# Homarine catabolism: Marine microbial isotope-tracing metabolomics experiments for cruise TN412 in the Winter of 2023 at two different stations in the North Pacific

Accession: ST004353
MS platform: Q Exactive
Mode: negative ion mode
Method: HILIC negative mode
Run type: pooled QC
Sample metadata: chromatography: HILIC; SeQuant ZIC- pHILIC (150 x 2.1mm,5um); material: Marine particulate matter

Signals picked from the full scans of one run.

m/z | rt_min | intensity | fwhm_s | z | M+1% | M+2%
118.040 | 21.49 | 7.0e4 | 6 | - | - | -
133.051 | 21.49 | 6.0e4 | 7 | - | - | -
162.066 | 21.49 | 4.5e4 | 11 | - | - | -
111.936 | 21.49 | 4.1e4 | 50 | - | - | -
175.062 | 21.49 | 3.8e4 | 10 | - | - | -
328.925 | 21.49 | 3.0e4 | 8 | - | - | -
91.029 | 21.50 | 1.7e5 | 6 | - | - | -
132.056 | 21.50 | 1.5e5 | 7 | - | - | -
145.051 | 21.50 | 1.1e5 | 13 | - | - | -
198.954 | 21.50 | 3.4e4 | 12 | - | - | -
68.013 | 21.52 | 1.5e5 | 4 | - | - | -
148.051 | 21.52 | 9.4e4 | 13 | - | - | -
150.067 | 21.52 | 6.8e4 | 8 | - | - | -
226.904 | 21.52 | 2.5e4 | 10 | - | - | -
124.016 | 21.52 | 2.2e4 | 9 | - | - | -
228.940 | 21.53 | 3.7e4 | 8 | - | - | -
300.905 | 21.55 | 2.7e4 | 5 | - | - | -
268.933 | 21.58 | 3.1e4 | 13 | - | - | -
249.970 | 21.61 | 3.5e4 | 27 | - | - | -
165.019 | 21.61 | 2.5e4 | 13 | - | - | -
122.035 | 21.63 | 1.2e5 | 13 | - | - | -
163.062 | 21.63 | 1.1e5 | 4 | - | - | -
131.035 | 21.63 | 9.5e4 | 12 | - | - | -
110.035 | 21.63 | 6.4e4 | 11 | - | - | -
108.019 | 21.63 | 6.0e4 | 8 | - | - | -
96.008 | 21.63 | 4.9e4 | 14 | - | - | -
99.019 | 21.63 | 4.8e4 | 9 | - | - | -
123.055 | 21.63 | 4.6e4 | 16 | - | - | -
124.051 | 21.63 | 4.0e4 | 5 | - | - | -
111.055 | 21.63 | 3.6e4 | 11 | - | - | -
151.039 | 21.63 | 3.5e4 | 9 | - | - | -
212.975 | 21.63 | 3.0e4 | 7 | - | - | -
212.877 | 21.64 | 3.8e4 | 38 | - | - | -
80.916 | 21.64 | 3.8e4 | 44 | - | - | -
61.009 | 21.66 | 4.7e4 | 15 | - | - | -
114.935 | 21.66 | 3.3e4 | 7 | - | - | -
158.016 | 21.66 | 2.2e4 | 10 | - | - | -
226.903 | 21.68 | 3.1e4 | 6 | - | - | -
238.892 | 21.69 | 3.2e4 | 9 | - | - | -
214.080 | 21.79 | 1.7e5 | 151 | - | - | -
